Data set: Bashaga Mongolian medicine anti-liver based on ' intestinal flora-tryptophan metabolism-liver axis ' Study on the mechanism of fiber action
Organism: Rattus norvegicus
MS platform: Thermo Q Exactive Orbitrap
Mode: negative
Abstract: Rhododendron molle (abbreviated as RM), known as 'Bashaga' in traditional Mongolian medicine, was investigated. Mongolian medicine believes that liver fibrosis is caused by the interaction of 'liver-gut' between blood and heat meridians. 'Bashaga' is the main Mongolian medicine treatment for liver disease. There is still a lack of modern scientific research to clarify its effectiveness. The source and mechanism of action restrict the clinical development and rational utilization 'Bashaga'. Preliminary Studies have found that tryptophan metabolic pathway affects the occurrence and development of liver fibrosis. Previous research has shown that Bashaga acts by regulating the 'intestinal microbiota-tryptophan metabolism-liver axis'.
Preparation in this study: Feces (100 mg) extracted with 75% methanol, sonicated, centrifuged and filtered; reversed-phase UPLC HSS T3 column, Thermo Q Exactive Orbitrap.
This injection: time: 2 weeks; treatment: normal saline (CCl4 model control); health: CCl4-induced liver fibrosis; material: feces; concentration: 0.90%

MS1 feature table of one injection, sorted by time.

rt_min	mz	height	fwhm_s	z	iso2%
3.67	369.1920	7.6e4	11	-	-
3.67	395.2440	6.3e4	54	-	-
3.71	445.2263	3.7e5	11	-	-
3.71	481.3173	3.1e5	15	-	-
3.71	269.1395	3.0e5	19	-	-
3.71	419.0806	2.9e5	9	-	-
3.71	651.2922	2.8e5	13	1	-
3.71	324.1326	2.7e5	17	-	-
3.71	299.1864	2.7e5	24	-	-
3.71	599.2141	2.3e5	11	-	-
3.71	515.3123	2.1e5	11	-	-
3.71	615.2446	2.0e5	13	-	-
3.71	339.1813	2.0e5	17	-	-
3.71	482.2609	1.8e5	11	-	-
3.71	687.2700	1.8e5	13	-	-
3.71	411.2390	1.8e5	24	-	-
3.71	533.2962	1.7e5	24	-	-
3.71	373.1869	1.6e5	30	-	-
3.71	539.3227	1.6e5	32	-	-
3.71	438.2709	1.4e5	22	-	-
3.71	431.2293	1.3e5	19	-	-
3.71	413.1639	1.3e5	22	-	-
3.71	337.1661	1.2e5	22	-	-
3.71	373.1298	1.2e5	15	-	-
3.71	288.6196	1.2e5	30	-	-
3.71	483.2365	1.2e5	9	-	-
3.71	501.2167	1.1e5	21	-	-
3.71	253.1444	9.9e4	21	-	-
3.71	371.1713	9.7e4	13	-	-
3.71	569.3339	9.4e4	13	-	-
3.71	486.2710	9.2e4	13	-	-
3.71	371.2074	9.1e4	28	-	-
3.71	569.2033	7.4e4	11	-	-
3.71	197.0449	6.3e4	11	-	-
3.71	377.1986	6.2e4	52	-	-
3.71	353.1971	6.0e4	15	-	-
3.71	585.3099	5.4e4	17	-	-
3.74	581.1664	3.9e5	13	1	-
3.74	467.2648	3.7e5	17	1	-
3.74	341.1970	3.1e5	28	-	-
3.74	341.1033	3.1e5	9	-	-
3.74	537.3435	3.0e5	13	-	-
3.74	391.2707	2.6e5	17	-	-
3.74	567.2632	2.6e5	17	1	-
3.74	355.1224	2.4e5	11	-	-
3.74	451.2699	2.4e5	9	-	-
3.74	134.8639	2.3e5	32	-	-
3.74	440.2866	2.3e5	9	-	-
3.74	513.3437	2.3e5	19	1	-
3.74	409.2233	2.1e5	26	-	-
3.74	395.2092	2.0e5	11	-	-
3.74	325.2021	1.7e5	26	-	-
3.74	503.3015	1.6e5	17	-	-
3.74	257.1758	1.6e5	9	-	-
3.74	377.2913	1.6e5	13	-	-
3.74	351.2176	1.6e5	28	-	-
3.74	451.2007	1.4e5	30	-	-
3.74	877.3672	1.4e5	19	-	-
3.74	637.2760	1.4e5	13	-	-
3.74	537.3074	1.2e5	24	-	-
3.74	457.1901	1.1e5	15	-	-
3.74	605.2987	1.1e5	11	-	-
3.74	555.2641	1.0e5	26	-	-
3.74	589.2804	9.3e4	9	-	-
3.74	321.1375	9.0e4	15	-	-
3.74	491.2646	8.9e4	17	-	-
3.74	329.1972	7.9e4	43	-	-
3.74	455.1745	7.3e4	26	-	-
3.74	436.2555	7.3e4	35	-	-
3.74	544.3128	6.7e4	15	-	-
3.78	379.2128	3.4e5	34	-	-
3.78	267.1602	2.7e5	13	-	-
3.78	430.2270	2.7e5	13	-	-
3.78	519.3173	2.0e5	17	-	-
3.78	369.2284	1.9e5	32	-	-
3.78	429.2523	1.7e5	11	-	-
3.78	569.2782	1.6e5	17	-	-
3.78	407.3006	1.5e5	13	-	-
3.78	419.2440	1.4e5	15	-	-
3.78	517.3014	1.4e5	22	-	-
3.78	390.1679	1.3e5	24	-	-
3.78	549.3080	1.1e5	9	-	-
3.78	385.1692	1.1e5	11	-	-
3.78	521.3120	1.0e5	28	-	-
3.78	551.3586	9.8e4	15	-	-
3.78	525.3434	9.6e4	15	-	-
3.78	553.3379	9.0e4	35	-	-
3.78	413.2176	5.2e4	17	-	-
3.82	253.0506	3.7e5	9	-	-
3.82	443.3126	3.1e5	11	-	-
3.82	375.2756	3.1e5	15	-	-
3.82	353.2336	2.2e5	13	-	-
3.82	479.3014	2.2e5	15	-	-
3.82	144.0444	2.2e5	9	-	-
3.82	363.2385	2.1e5	9	-	-
3.82	401.2182	2.1e5	34	-	-
3.82	255.1602	2.1e5	13	-	-
3.82	371.2439	2.1e5	61	-	-
3.82	631.2400	2.0e5	22	-	-
3.82	323.1249	2.0e5	17	-	-
3.82	509.3119	2.0e5	15	-	-
3.82	627.2080	2.0e5	11	-	-
3.82	523.3044	1.9e5	19	-	-
3.82	351.1119	1.9e5	9	-	-
3.82	505.3174	1.7e5	15	-	-
3.82	541.2455	1.6e5	13	-	-
3.82	523.3276	1.6e5	22	-	-
3.82	267.1238	1.4e5	30	-	-
3.82	409.2596	1.2e5	28	-	-
3.82	521.3326	1.2e5	11	-	-
3.82	183.1020	1.1e5	13	-	-
3.82	572.2891	1.1e5	11	-	-
3.82	392.1822	1.1e5	15	-	-
3.82	477.2860	1.0e5	15	-	-
3.82	545.2791	9.6e4	19	-	-
3.82	293.1423	9.6e4	9	-	-
3.82	565.2478	8.7e4	17	-	-
3.82	482.3206	8.1e4	13	-	-
3.82	489.2862	8.0e4	17	-	-
3.82	484.2552	7.5e4	11	-	-
3.85	365.1970	3.8e5	30	1	-
3.85	255.0661	3.7e5	7	-	-
3.85	555.2993	3.1e5	24	-	-
3.85	401.2544	2.9e5	9	-	-
3.85	377.2810	2.9e5	7	-	-
3.85	139.1117	2.8e5	9	-	-
3.85	413.2569	2.3e5	9	-	-
3.85	352.1227	2.2e5	7	-	-
3.85	164.8352	1.9e5	48	-	-
3.85	558.3104	1.5e5	11	-	-
3.85	159.8777	1.1e5	30	-	-
3.85	295.1550	1.1e5	30	-	-
3.85	379.2491	1.1e5	24	-	-
3.85	407.2442	6.4e4	13	-	-
3.89	585.2349	1.9e5	17	-	-
3.89	109.0394	1.5e5	17	-	-
3.92	193.0863	3.2e5	7	-	-
3.92	161.8747	8.3e4	24	-	-
3.96	629.2603	2.7e5	11	-	-
3.96	559.3025	2.2e5	11	-	-
3.96	643.2392	1.9e5	20	-	-
4.00	599.2499	2.8e5	7	-	-
4.00	535.3282	2.6e5	13	1	-
4.00	415.1796	2.5e5	11	-	-
4.00	486.2711	2.0e5	7	-	-
4.00	611.3451	1.8e5	9	-	-
4.00	393.2285	1.6e5	20	-	-
4.00	459.2521	1.4e5	7	-	-
4.00	466.2661	1.4e5	9	-	-
4.00	347.1139	1.4e5	7	-	-
4.00	542.3157	1.4e5	9	-	-
4.00	239.0923	1.3e5	11	-	-
4.00	493.3178	1.3e5	26	-	-
4.00	213.1126	1.2e5	15	-	-
4.00	145.8611	1.2e5	28	-	-
4.00	435.2747	1.2e5	26	-	-
4.00	449.2543	1.1e5	26	-	-
4.00	251.1287	1.0e5	9	-	-
4.00	556.2975	1.0e5	15	-	-
4.00	379.1768	9.8e4	13	-	-
4.00	139.8717	7.5e4	24	-	-
4.00	421.2267	7.0e4	11	-	-
4.00	481.2796	5.7e4	15	-	-
4.00	369.1917	5.3e4	13	-	-
4.00	311.1865	5.2e4	15	-	-
4.00	539.3589	4.9e4	15	-	-
4.00	325.1658	4.7e4	24	-	-
4.00	355.2129	4.7e4	24	-	-
4.00	321.1710	4.6e4	15	-	-
4.00	439.2701	4.5e4	15	-	-
4.00	120.8976	4.5e4	35	-	-
4.00	221.0815	4.4e4	9	-	-
4.00	401.2331	4.3e4	11	-	-
4.03	373.2597	3.4e5	39	1	-
4.03	315.1266	3.3e5	22	2	-
4.03	399.1477	1.2e5	9	-	-
4.03	491.3018	1.2e5	15	-	-
4.03	347.1508	1.1e5	22	-	-
4.03	229.1442	1.1e5	11	-	-
4.03	641.2243	9.8e4	7	-	-
4.03	461.2909	9.7e4	28	-	-
4.03	433.2591	9.1e4	11	-	-
4.03	317.2333	8.3e4	7	-	-
4.03	373.2232	8.3e4	17	-	-
4.03	213.8825	5.5e4	33	-	-
4.03	465.2495	5.3e4	17	-	-
4.03	517.3176	5.2e4	22	-	-
4.03	486.2248	4.2e4	15	-	-
4.03	353.1970	4.1e4	26	-	-
4.03	251.8457	4.0e4	24	-	-
4.03	417.2498	3.9e4	24	-	-
4.03	240.0746	3.2e4	17	-	-
4.03	252.9162	3.2e4	13	-	-
4.07	138.0186	7.5e4	11	-	-
4.11	279.1601	1.4e5	9	-	-
4.11	225.1128	1.2e5	15	-	-
4.11	193.0897	1.1e5	7	-	-
4.11	473.0726	8.8e4	9	-	-
4.11	569.2395	8.1e4	11	-	-
4.11	449.2907	7.1e4	11	-	-
